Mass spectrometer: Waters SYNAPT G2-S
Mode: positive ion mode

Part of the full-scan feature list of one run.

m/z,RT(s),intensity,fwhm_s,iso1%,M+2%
205.154,577,2.0e3,5,13,-
837.294,580,2.1e3,5,34,13
656.295,582,4.4e3,5,66,-
319.160,582,1.9e3,8,-,-
280.963,586,2.5e3,13,-,-
262.139,586,2.4e3,6,20,-
834.237,592,1.8e3,116,-,-
469.104,594,6.5e3,5,24,14
175.119,601,8.5e3,11,8,-
291.129,611,4.5e3,4,-,-
215.016,613,7.9e3,8,6,-
291.154,615,5.8e3,10,8,-
423.007,615,4.7e3,7,14,-
309.165,616,2.4e4,12,13,3
273.144,616,5.7e3,12,11,-
225.123,616,5.6e3,12,14,-
407.029,617,2.4e4,8,22,16
389.019,617,7.0e3,9,27,20
429.010,617,3.2e3,9,-,-
444.985,617,3.0e3,10,22,24
301.040,617,2.3e3,9,24,13
371.008,617,1.8e3,9,23,36
621.024,618,2.0e3,8,51,35
275.024,619,1.7e4,9,18,15
124.024,619,4.8e3,12,-,-
171.014,619,3.1e3,10,17,16
428.999,619,2.8e3,7,-,-
213.024,619,2.7e3,9,24,-
526.975,619,2.3e3,7,39,42
256.029,619,1.8e3,10,29,19
530.240,620,3.4e3,4,53,-
194.029,620,2.0e3,9,21,18
166.035,620,1.9e3,9,-,-
312.979,621,6.9e3,13,22,21
410.956,621,1.8e3,14,-,-
680.271,623,1.8e3,4,-,-
643.843,629,6.4e3,8,71,-
189.159,631,1.3e4,15,10,-
130.086,632,6.0e3,15,7,-
635.666,632,3.4e3,5,80,-
684.253,633,5.2e3,5,27,-
689.208,633,4.4e3,5,21,6
505.174,633,4.0e3,5,21,-
705.181,633,4.0e3,4,27,-
325.112,633,3.0e3,5,-,-
487.163,633,2.4e3,4,20,-
608.810,640,2.7e3,5,62,-
836.370,650,2.4e4,4,33,8
418.689,650,6.8e3,4,44,-
409.683,650,3.2e3,4,-,-
391.673,650,2.0e3,4,35,-
420.219,650,1.9e3,4,-,-
507.251,650,1.8e3,5,-,-
469.696,655,2.5e3,5,37,-
151.625,657,3.1e3,15,-,-
691.322,660,2.1e3,5,-,-
832.237,663,2.1e3,71,-,-
644.819,664,6.8e3,8,69,-
357.249,664,2.3e3,15,21,-
175.144,665,2.6e3,14,8,-
477.694,666,5.9e3,4,44,-
750.403,671,1.9e3,4,78,-
305.302,672,3.8e3,261,-,-
226.107,674,4.0e3,110,-,-
297.144,676,7.9e4,107,13,-
346.184,685,4.4e3,4,34,-
501.255,706,4.5e3,5,67,-
751.380,707,2.9e3,5,89,-
304.299,713,1.6e4,260,-,-
517.738,719,2.0e3,4,45,-
136.062,721,1.8e3,108,-,-
315.083,724,1.9e3,49,-,-
299.109,726,2.2e3,34,-,-
115.384,746,1.7e3,5,-,-
115.750,750,1.7e3,20,-,-
115.710,752,1.8e3,17,-,-
299.109,827,2.2e3,54,14,-
188.175,827,2.1e3,24,16,-
297.144,828,2.9e4,20,16,3
304.299,829,1.7e4,33,24,3
226.107,832,2.0e3,26,19,-
171.149,835,1.8e3,26,-,-
758.218,838,2.1e4,16,70,53
486.502,839,3.9e3,25,39,8
832.237,842,2.3e4,15,79,68
514.533,847,1.0e4,24,-,-
515.536,851,4.0e3,24,-,-
281.051,852,1.8e3,80,-,-
355.070,863,1.9e3,103,40,-
550.628,885,9.6e3,50,41,-
613.181,963,1.8e3,146,-,-
686.200,969,7.0e3,204,-,-
687.200,1009,3.4e3,196,-,-
610.182,1020,1.0e4,226,57,-
536.164,1020,2.7e3,195,54,-
612.181,1024,4.4e3,209,-,-
800.246,1059,1.8e3,58,-,-
799.245,1066,2.4e3,68,-,-
705.130,1082,2.3e3,81,-,-
779.148,1087,2.1e3,86,-,-
142.035,1097,1.1e4,88,16,21
286.043,1105,2.1e3,70,-,-
225.009,1106,1.4e4,81,-,-
284.046,1106,3.1e3,62,-,-
266.035,1108,2.0e3,63,-,-
126.022,1112,2.9e3,124,-,-
124.024,1113,1.8e4,121,-,-
143.031,1113,5.3e3,158,-,-
227.007,1113,4.2e3,85,-,-
125.026,1113,3.2e3,121,-,-
285.042,1114,3.2e3,81,-,-
780.149,1117,1.7e3,70,-,-
226.010,1121,4.5e3,80,-,-
240.986,1131,7.2e3,128,-,-
241.988,1154,1.8e3,79,-,-
